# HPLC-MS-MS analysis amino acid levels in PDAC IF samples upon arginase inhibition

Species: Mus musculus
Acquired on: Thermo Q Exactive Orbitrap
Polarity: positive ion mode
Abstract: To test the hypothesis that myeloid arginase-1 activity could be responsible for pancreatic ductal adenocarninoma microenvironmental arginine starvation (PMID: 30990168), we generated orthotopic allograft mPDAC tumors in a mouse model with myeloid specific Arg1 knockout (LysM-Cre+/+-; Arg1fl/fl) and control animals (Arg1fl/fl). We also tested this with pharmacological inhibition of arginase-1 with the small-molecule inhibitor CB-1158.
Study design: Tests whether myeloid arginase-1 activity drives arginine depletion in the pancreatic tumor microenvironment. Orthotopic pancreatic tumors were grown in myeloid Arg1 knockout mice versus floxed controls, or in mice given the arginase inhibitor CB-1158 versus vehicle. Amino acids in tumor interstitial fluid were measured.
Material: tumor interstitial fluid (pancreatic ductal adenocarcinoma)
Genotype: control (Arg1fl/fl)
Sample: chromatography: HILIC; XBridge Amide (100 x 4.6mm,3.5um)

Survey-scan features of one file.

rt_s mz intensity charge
252 440.3371 3.3e5 -
252 402.3581 3.0e5 -
252 481.2399 3.0e5 -
252 228.2685 2.7e5 -
252 437.2145 2.7e5 -
252 448.3417 2.7e5 -
252 201.1595 2.5e5 -
252 454.3893 2.4e5 -
252 396.3102 2.4e5 -
252 335.2208 2.3e5 1
252 480.3089 2.3e5 -
252 430.3899 2.3e5 -
252 446.2954 2.2e5 -
252 460.3106 2.2e5 -
252 416.2850 2.1e5 -
252 478.2916 2.0e5 -
252 490.3199 2.0e5 -
252 215.1753 2.0e5 -
252 344.2786 2.0e5 -
252 468.3079 1.8e5 -
252 368.2802 1.7e5 -
252 452.3732 1.7e5 -
252 371.3272 1.7e5 -
252 391.1882 1.6e5 -
252 314.3415 1.4e5 -
252 268.1311 1.4e5 -
252 302.3050 1.4e5 -
252 349.1625 1.4e5 -
252 462.2979 1.4e5 -
252 423.1979 1.4e5 -
252 402.2689 1.3e5 -
252 423.2735 1.2e5 -
252 190.1437 1.1e5 -
252 407.2026 1.1e5 -
252 352.2473 1.1e5 -
252 317.2111 1.0e5 -
252 348.3249 9.6e4 -
252 444.3679 9.5e4 -
252 379.2485 9.2e4 -
252 337.2368 8.9e4 -
252 422.3247 7.7e4 -
252 252.1568 6.8e4 -
252 416.3724 6.8e4 -
252 313.2371 6.6e4 -
252 229.1910 6.5e4 -
252 374.3266 6.5e4 -
252 477.7649 6.2e4 -
252 101.0928 5.5e4 -
254 489.1622 5.2e5 1
254 218.9818 4.0e5 -
254 214.2528 1.9e5 -
254 393.1870 1.9e5 -
254 476.3062 1.6e5 -
254 358.2427 1.2e5 -
254 487.5183 9.6e4 -
254 410.2659 8.3e4 -
254 200.2371 8.0e4 -
254 183.0244 7.1e4 -
254 244.2634 6.6e4 -
254 392.2783 6.3e4 -
254 62.0602 4.7e4 -
254 150.0582 4.3e4 -
255 240.0654 2.4e5 -
255 268.2035 2.1e5 -
255 459.4874 2.1e5 -
255 262.2012 1.9e5 -
255 88.0757 1.7e5 -
255 252.2296 9.3e4 -
255 485.1817 9.3e4 -
255 306.2381 9.1e4 -
255 182.0256 7.0e4 -
255 333.1878 5.0e4 -
255 337.1431 4.5e4 -
255 186.1125 4.0e4 -
255 158.0810 3.8e4 -
257 199.0389 8.3e5 1
257 165.0508 7.4e5 1
257 122.0811 5.8e5 -
257 288.2279 3.1e5 1
257 200.9965 2.3e5 -
257 183.0614 1.6e5 -
257 218.0335 1.3e5 -
257 163.1328 1.3e5 -
257 339.0175 1.2e5 -
257 139.0178 1.0e5 -
257 98.9749 7.9e4 -
257 224.0879 7.4e4 -
257 354.9408 5.8e4 -
257 226.0476 5.8e4 -
257 316.3315 5.8e4 -
257 156.9838 4.4e4 -
258 237.9787 7.0e5 -
258 199.0010 5.5e5 -
258 203.2229 4.7e5 1
258 278.9553 4.3e5 1
258 202.1800 3.4e5 -
258 294.9290 3.1e5 -
258 196.9522 2.9e5 -
258 146.0187 2.7e5 -
258 206.0773 2.2e5 -
258 288.3007 2.0e5 1
258 185.0212 1.7e5 -
258 158.0123 1.5e5 -
258 297.9907 1.3e5 -
258 474.2673 1.1e5 -
258 198.0103 8.9e4 -
258 161.9927 8.1e4 -
258 213.9342 8.0e4 -
258 225.0719 7.6e4 -
258 239.9772 7.2e4 -
258 263.0314 6.1e4 -
258 206.0274 5.5e4 -
258 211.2731 5.4e4 -
258 154.2153 3.9e4 -
258 175.0011 3.6e4 -
258 392.9055 3.5e4 -
258 259.0600 3.2e4 -
260 129.1385 1.2e5 -
260 376.9317 8.8e4 -
260 61.0286 7.9e4 -
260 236.9152 5.2e4 -
260 436.9434 4.2e4 -
260 338.9666 3.9e4 -
260 266.1517 3.3e4 -
262 215.2229 5.7e4 -
262 197.9604 3.9e4 -
264 261.1098 3.7e4 -
264 204.9671 3.5e4 -
264 216.0275 3.5e4 -
265 181.0216 5.8e4 -
265 94.9295 3.8e4 -
267 199.9989 1.4e5 -
267 244.0344 9.1e4 -
267 316.9197 6.1e4 -
267 239.0689 3.0e4 -
268 104.9923 8.5e5 -
268 218.9431 5.9e5 1
268 202.9691 4.0e5 -
268 262.9817 1.6e5 -
268 286.2123 1.5e5 -
268 225.0292 1.4e5 -
268 203.0077 1.4e5 -
268 170.1287 1.2e5 -
268 184.0028 9.3e4 -
268 360.9580 8.8e4 -
268 300.9459 8.7e4 -
268 296.9271 6.3e4 -
268 181.0203 5.7e4 -
268 344.9837 3.9e4 -
268 213.1229 3.3e4 -
268 230.9165 3.2e4 -
270 234.9169 2.2e5 -
270 186.9953 1.7e5 -
270 379.1723 1.3e5 -
270 335.1461 1.3e5 -
270 248.1696 1.1e5 -
270 113.1073 9.5e4 -
270 75.0441 8.0e4 -
270 273.2286 7.2e4 -
270 284.9721 7.0e4 -
270 60.0640 6.1e4 -
270 155.0870 5.9e4 -
270 106.0862 5.1e4 -
270 192.2306 4.4e4 -
270 259.1762 3.8e4 -
270 482.3059 3.7e4 -
271 144.0654 4.8e4 -
271 170.8542 3.1e4 -
273 184.1806 1.0e5 -
274 158.1538 1.3e5 -
276 194.1173 3.7e4 -
276 141.0657 3.3e4 -
276 152.0705 3.0e4 -
277 247.1664 8.6e5 -
277 74.0600 3.0e5 -
277 153.0900 1.5e5 -
277 290.1272 1.0e5 -
277 122.9643 9.5e4 -
277 192.1284 3.8e4 -
277 225.1888 3.7e4 -
279 191.0080 2.5e5 -
279 80.9479 2.0e5 -
279 117.1134 1.6e5 -
279 82.9449 6.7e4 -
279 157.0971 3.2e4 -
280 437.2351 4.7e4 -
280 290.2434 4.3e4 -
280 211.1049 3.3e4 -
280 170.1415 3.2e4 -
281 192.1498 2.3e5 -
281 193.1563 6.9e4 -
283 192.1764 3.5e4 -
284 365.1565 6.1e5 1
284 344.2273 4.5e5 1
284 409.1826 4.4e5 1
284 388.2534 4.0e5 1
284 453.2089 3.3e5 1
284 432.2796 2.9e5 1
284 476.3056 1.8e5 -
284 497.2352 1.8e5 1
